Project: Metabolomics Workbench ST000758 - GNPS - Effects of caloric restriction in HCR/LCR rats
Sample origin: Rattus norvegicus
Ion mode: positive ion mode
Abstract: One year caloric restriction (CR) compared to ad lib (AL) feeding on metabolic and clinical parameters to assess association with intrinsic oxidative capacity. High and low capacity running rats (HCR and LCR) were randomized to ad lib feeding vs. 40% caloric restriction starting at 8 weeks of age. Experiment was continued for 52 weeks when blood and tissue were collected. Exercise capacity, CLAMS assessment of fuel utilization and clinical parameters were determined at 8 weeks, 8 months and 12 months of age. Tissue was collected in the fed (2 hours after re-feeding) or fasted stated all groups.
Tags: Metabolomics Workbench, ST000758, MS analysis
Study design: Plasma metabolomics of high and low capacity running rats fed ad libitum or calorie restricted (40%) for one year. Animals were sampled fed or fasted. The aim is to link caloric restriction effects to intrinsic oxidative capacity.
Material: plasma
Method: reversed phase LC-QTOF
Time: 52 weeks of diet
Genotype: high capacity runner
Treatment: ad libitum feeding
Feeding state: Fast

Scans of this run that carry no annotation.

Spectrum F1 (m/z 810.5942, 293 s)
184.074 = 19
751.504 = 2
792.583 = 76
810.586 = 100

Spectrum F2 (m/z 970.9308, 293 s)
350.342 = 100
351.223 = 4
509.209 = 2
621.309 = 12
622.327 = 3
627.312 = 4
761.474 = 3
850.500 = 3
887.991 = 2
953.686 = 2
970.938 = 5

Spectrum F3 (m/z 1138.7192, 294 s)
509.187 = 3
565.249 = 5
621.309 = 100
638.336 = 49
720.414 = 3
1138.711 = 18

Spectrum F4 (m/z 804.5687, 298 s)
184.073 = 5
185.078 = 1
369.351 = 1
370.355 = 1
371.358 = 1
413.268 = 4
414.268 = 4
603.492 = 1
621.502 = 7
745.494 = 12
769.552 = 1
786.592 = 11
787.513 = 1
804.565 = 100

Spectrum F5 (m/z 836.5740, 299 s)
184.073 = 19
777.446 = 12
818.565 = 95
836.574 = 100

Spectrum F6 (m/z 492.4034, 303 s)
60.085 = 2
102.129 = 100
251.050 = 19
307.109 = 19
363.171 = 27
411.105 = 3
419.234 = 25
475.293 = 51
475.336 = 3
492.407 = 48

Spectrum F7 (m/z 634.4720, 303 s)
177.160 = 7
184.072 = 100
265.102 = 9
369.353 = 54
370.358 = 11
616.476 = 14

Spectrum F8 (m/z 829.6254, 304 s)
184.074 = 17
185.075 = 4
770.495 = 4
806.570 = 3
811.597 = 100

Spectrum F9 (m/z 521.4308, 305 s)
59.064 = 33
88.118 = 3
115.035 = 14
135.116 = 6
215.143 = 8
417.164 = 26
504.349 = 4
504.412 = 4
521.431 = 100

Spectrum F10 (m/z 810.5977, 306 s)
184.074 = 22
792.586 = 86
810.595 = 100

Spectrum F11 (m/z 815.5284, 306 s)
184.071 = 19
185.075 = 6
217.163 = 3
219.174 = 52
413.262 = 53
580.338 = 4
630.309 = 5
658.389 = 12
675.539 = 2
686.379 = 13
755.011 = 3
770.514 = 2
780.529 = 2
784.492 = 3
785.596 = 2
788.593 = 2
797.576 = 100
798.504 = 17
805.555 = 3

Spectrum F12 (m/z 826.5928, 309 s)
184.073 = 17
767.511 = 2
808.583 = 100
826.590 = 57
